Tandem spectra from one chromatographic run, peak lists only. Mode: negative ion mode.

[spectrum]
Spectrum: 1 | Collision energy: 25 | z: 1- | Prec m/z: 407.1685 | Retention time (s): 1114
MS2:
112.9844/34
125.0368/28
144.9005/34
168.0421/36
301.2195/100
312.9828/32

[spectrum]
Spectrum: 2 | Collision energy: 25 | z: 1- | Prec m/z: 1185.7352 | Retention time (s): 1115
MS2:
152.9944/100
168.0674/46
229.2727/44
279.2319/67
301.2241/48
433.2333/44
1011.3150/39
1149.3457/41
1185.7441/66

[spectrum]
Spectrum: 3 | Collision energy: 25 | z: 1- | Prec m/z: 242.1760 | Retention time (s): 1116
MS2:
113.9250/10
160.8414/39
162.8384/40
176.0758/6
181.1595/6
214.0160/5
225.1494/15
231.1358/7
242.1753/100

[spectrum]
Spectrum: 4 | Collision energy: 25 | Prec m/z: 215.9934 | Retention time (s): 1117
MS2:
125.8722/1
144.0080/2
157.8623/1
215.9932/100

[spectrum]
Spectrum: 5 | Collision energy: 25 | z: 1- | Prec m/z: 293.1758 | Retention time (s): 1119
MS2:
96.9592/3
193.1594/19
208.0647/14
220.1464/17
221.1543/77
221.1793/3
236.0772/3
236.1049/100
236.1455/2
249.1870/9
249.7896/2
293.1779/81

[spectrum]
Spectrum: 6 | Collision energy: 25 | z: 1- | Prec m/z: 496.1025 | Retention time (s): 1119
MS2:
166.9240/8
168.0607/11
222.8501/16
224.8490/12
235.0408/9
301.2160/32
458.1282/100
460.1269/80
496.1012/82

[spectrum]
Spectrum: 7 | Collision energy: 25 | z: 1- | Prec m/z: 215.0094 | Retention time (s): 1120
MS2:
182.8593/1
215.0092/100

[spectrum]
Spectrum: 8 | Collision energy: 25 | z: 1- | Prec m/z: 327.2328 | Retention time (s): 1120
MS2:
75.0074/34
80.9611/15
198.1129/15
283.2427/54
327.2298/100

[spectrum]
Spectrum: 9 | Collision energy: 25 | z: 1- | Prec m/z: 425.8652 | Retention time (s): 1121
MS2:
84.1329/70
100.5095/77
111.6390/59
114.7620/62
170.5288/73
221.9024/100
229.4010/78
230.8844/66
237.8424/69

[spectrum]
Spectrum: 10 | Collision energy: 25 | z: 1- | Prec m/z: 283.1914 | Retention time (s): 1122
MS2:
221.1917/45
226.7621/93
265.1808/100
277.7365/30

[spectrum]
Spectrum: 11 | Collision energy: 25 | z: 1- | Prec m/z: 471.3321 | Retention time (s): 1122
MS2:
137.0570/52
227.1813/89
227.2028/87
301.2117/100
372.7432/52
380.7894/55

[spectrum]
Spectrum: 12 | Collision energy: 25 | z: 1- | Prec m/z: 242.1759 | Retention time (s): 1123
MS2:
90.0297/4
160.8414/41
162.8383/36
164.1633/4
221.8421/5
225.1495/16
242.1756/100

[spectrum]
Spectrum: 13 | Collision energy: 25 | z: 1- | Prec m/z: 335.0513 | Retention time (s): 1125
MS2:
171.9540/14
209.1114/12
227.0663/27
244.8252/14
265.0487/100
301.2277/29
335.0488/76

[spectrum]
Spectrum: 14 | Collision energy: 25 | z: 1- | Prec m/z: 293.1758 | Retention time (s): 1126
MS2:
193.1593/19
208.0643/15
220.1464/18
221.1543/71
236.1050/100
236.1332/2
249.1860/9
293.1779/84

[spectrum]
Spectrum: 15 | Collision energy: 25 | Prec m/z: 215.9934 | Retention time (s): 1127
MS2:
125.8721/1
144.0083/2
157.8619/1
215.9930/100

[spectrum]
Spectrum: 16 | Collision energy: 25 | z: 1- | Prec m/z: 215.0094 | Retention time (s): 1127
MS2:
182.8596/1
215.0093/100

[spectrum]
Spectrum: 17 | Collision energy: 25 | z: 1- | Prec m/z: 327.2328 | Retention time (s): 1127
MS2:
75.0078/20
110.9458/17
134.9919/15
203.0124/16
227.1176/45
229.1952/20
261.9891/15
283.2422/55
301.2253/32
327.2281/100

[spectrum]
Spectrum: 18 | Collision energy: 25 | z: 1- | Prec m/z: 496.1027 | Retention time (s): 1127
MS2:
222.8505/16
301.2324/25
438.0938/11
458.1294/100
460.1290/79
496.1043/76

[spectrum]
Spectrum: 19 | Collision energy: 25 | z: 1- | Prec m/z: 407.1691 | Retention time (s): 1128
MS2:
77.7366/74
86.7317/92
92.8914/78
112.9838/100
130.4787/79
160.5859/88

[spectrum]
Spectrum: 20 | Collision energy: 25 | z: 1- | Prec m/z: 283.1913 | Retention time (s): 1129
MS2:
94.9530/32
212.0177/38
221.1897/48
226.7698/95
239.2008/56
265.1807/100

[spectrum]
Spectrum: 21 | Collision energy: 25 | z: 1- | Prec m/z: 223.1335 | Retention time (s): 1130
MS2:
146.8978/28
161.8854/49
162.8925/75
164.8359/22
176.8365/62
179.0710/20
179.1075/31
181.1233/19
190.8871/66
223.1337/100

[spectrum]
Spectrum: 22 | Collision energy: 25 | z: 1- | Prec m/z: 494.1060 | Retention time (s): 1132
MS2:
219.8623/3
220.8530/11
222.8499/18
227.1519/9
270.7040/3
301.2090/5
456.1319/42
458.0538/3
458.1289/100
473.0662/4
494.1064/71

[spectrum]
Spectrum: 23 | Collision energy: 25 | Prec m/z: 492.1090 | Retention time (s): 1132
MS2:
114.0301/2
116.8965/2
159.0067/2
165.8236/2
197.2414/2
217.8654/2
220.8524/25
428.6530/2
454.1250/3
456.0585/4
456.1321/100
492.1083/49

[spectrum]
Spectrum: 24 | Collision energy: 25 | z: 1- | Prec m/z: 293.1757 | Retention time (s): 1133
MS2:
127.0760/3
193.1589/18
208.0640/14
220.1464/20
221.1542/77
236.1049/100
236.1323/2
249.1858/9
293.1779/79

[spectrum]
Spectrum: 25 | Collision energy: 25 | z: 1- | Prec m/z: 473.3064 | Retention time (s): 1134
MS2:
79.7540/10
83.7306/10
87.6526/13
230.9667/14
287.5214/11
473.2997/100

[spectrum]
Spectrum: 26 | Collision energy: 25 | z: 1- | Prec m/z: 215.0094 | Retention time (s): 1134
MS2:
182.8595/1
215.0092/100

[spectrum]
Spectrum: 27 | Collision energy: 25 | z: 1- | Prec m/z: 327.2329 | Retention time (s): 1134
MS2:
75.0077/25
202.2270/13
229.1948/14
255.2317/15
269.2134/15
283.2425/53
301.1966/26
301.2382/23
301.8264/13
327.2293/100

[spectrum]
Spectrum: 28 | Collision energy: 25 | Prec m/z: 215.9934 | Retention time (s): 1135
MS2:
125.8726/1
144.0079/2
157.8629/1
215.9934/100

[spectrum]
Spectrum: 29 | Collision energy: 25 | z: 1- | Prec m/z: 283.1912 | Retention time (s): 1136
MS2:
239.2005/46
240.8701/38
265.1809/100

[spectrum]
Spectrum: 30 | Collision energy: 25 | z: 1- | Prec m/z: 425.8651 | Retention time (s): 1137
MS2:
126.1031/47
221.9031/100
245.1187/53
317.3473/56
391.1661/58

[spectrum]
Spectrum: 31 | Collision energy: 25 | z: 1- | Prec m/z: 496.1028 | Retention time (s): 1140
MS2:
222.8489/19
224.8479/14
458.1291/100
460.1289/60
496.1021/95

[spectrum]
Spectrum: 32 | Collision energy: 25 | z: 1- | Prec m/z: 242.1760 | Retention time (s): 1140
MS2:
77.9186/4
111.0900/4
115.1070/4
142.9229/5
160.8414/41
162.8387/40
225.1493/9
242.1757/100

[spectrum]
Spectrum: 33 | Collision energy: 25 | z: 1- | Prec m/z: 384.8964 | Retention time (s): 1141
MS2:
86.9566/47
87.6623/59
88.4322/51
98.2748/55
112.9848/57
129.9750/100

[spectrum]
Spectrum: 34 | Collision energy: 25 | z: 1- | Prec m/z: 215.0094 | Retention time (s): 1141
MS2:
182.8581/1
215.0092/100

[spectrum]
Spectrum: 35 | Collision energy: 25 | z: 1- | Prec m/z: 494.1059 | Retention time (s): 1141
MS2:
110.9473/3
218.8449/3
220.8530/12
222.8492/20
228.9541/4
301.2206/3
456.1320/46
458.1295/100
458.2026/3
482.5574/3
494.1060/65

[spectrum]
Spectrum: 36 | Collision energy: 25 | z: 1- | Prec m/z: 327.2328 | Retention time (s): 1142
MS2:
75.0075/46
93.9752/33
235.0439/29
283.2430/100
301.2146/98

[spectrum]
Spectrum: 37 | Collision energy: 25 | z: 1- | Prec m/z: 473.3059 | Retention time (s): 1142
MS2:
80.8936/10
301.2153/12
345.2733/13
473.2997/100

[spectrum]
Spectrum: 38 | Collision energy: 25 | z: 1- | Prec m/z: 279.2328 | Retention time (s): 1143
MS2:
194.0488/2
279.2326/100

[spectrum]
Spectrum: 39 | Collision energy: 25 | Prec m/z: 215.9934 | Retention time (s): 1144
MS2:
125.8720/1
144.0079/2
157.8619/1
215.9929/100

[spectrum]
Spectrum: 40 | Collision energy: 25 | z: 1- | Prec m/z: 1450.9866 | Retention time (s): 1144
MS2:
78.9580/26
85.9421/11
108.1299/11
152.9953/35
191.8814/11
197.0905/12
210.9355/13
219.1630/13
229.7352/16
279.2335/100
280.2367/26
281.2482/28
301.2190/15
415.2271/35
417.7041/16
419.3102/12
697.4761/29
932.7448/13

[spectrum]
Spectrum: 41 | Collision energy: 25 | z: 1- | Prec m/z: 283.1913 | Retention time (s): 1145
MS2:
221.1904/60
239.2010/66
265.1805/100
275.7686/44

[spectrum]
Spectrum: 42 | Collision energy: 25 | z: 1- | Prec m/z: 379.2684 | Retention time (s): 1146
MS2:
110.9405/30
197.2271/28
202.0364/29
273.7956/29
301.2258/100
333.0421/33

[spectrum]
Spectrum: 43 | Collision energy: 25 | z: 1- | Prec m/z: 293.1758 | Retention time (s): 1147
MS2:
192.1161/2
193.1593/16
208.0640/13
220.1466/16
221.1541/67
236.0771/3
236.1050/100
236.1327/3
249.1854/8
293.1781/66

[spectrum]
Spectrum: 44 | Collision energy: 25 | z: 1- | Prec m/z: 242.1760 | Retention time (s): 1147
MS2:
113.9248/6
119.0370/4
145.0861/5
160.8413/43
162.8382/32
181.1599/7
192.1991/4
221.8413/6
225.1496/11
242.1757/100

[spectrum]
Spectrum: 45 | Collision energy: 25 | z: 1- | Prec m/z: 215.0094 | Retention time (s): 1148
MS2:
182.8594/1
215.0093/100

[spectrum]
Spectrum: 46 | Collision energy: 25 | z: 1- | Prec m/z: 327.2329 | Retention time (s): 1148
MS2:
75.0075/23
283.2438/49
297.3708/17
299.2539/14
301.2118/39
327.2292/100

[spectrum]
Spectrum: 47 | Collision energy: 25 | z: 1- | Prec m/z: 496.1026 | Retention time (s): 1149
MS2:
194.1678/13
211.0070/11
222.8492/29
268.8304/10
301.2391/17
422.0620/10
458.1303/100
460.1261/82
483.8247/11
496.1017/86

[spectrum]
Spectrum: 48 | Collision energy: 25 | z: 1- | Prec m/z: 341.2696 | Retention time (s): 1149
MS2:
75.0076/100
110.9510/12
119.9972/14
168.0639/15
222.8392/13
239.0414/22
281.0891/38
283.2645/31
297.2437/54
301.2144/40
341.2701/24

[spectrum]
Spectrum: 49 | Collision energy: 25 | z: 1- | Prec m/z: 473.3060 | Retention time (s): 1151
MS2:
161.8182/12
170.1526/14
180.8176/17
190.8913/15
234.1649/13
316.3731/11
375.0142/13
381.1474/11
473.3013/100

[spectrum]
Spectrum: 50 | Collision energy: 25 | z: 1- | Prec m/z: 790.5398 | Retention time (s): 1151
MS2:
96.8612/11
121.0001/11
168.0536/12
229.7401/22
251.0835/15
283.2368/20
283.2645/56
327.2326/100
370.8138/13
465.8480/12
480.3085/20
501.9987/15
790.5474/56

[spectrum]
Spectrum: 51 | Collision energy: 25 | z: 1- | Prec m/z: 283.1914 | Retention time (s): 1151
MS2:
123.0249/34
144.9083/35
195.9248/37
221.1907/57
228.8132/51
228.8354/50
239.2009/46
240.8726/41
265.1808/100

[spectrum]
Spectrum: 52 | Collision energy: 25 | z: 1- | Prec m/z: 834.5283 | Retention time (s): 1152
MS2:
152.9957/44
283.2642/100
303.2325/58
374.9009/32
736.1420/34

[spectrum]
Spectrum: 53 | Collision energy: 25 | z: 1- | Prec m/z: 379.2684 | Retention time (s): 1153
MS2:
121.2855/58
122.3092/51
198.6004/53
227.9096/100
301.2144/61

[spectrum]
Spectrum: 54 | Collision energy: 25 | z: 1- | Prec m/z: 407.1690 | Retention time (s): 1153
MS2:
110.9134/23
110.9434/22
112.9847/38
114.0882/23
301.2327/100

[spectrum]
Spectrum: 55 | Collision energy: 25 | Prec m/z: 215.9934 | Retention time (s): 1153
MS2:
144.0082/2
157.8624/1
215.9933/100

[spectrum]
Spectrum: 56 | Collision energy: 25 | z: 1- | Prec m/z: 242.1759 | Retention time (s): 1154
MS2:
110.9463/5
160.8412/45
162.8381/41
221.8418/7
225.1495/15
242.1755/100

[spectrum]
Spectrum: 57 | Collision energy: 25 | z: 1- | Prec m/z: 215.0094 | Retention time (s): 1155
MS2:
182.8601/1
215.0093/100

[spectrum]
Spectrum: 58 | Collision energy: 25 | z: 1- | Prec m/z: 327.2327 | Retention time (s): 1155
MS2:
75.0077/37
133.1006/34
283.2427/100
301.2319/37

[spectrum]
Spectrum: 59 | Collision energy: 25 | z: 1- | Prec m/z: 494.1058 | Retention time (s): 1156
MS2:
142.1526/3
169.8419/3
211.9701/4
220.8528/10
222.8496/24
317.2114/4
330.8021/3
455.1030/5
456.1328/46
458.1291/100
494.1064/68

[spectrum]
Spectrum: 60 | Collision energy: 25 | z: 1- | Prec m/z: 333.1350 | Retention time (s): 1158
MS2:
140.1302/9
197.2505/10
210.0218/12
235.9968/10
265.1475/100
279.7537/9
301.2147/33

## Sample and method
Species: Mus musculus
Mass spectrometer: Thermo Q Exactive Plus Orbitrap
Study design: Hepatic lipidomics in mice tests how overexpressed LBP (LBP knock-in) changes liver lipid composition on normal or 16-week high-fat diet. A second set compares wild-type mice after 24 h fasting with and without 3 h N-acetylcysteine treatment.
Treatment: 24 h fasting, no NAC
Material: liver
Method: negative mode, reversed phase C18
Genotype: wild type
This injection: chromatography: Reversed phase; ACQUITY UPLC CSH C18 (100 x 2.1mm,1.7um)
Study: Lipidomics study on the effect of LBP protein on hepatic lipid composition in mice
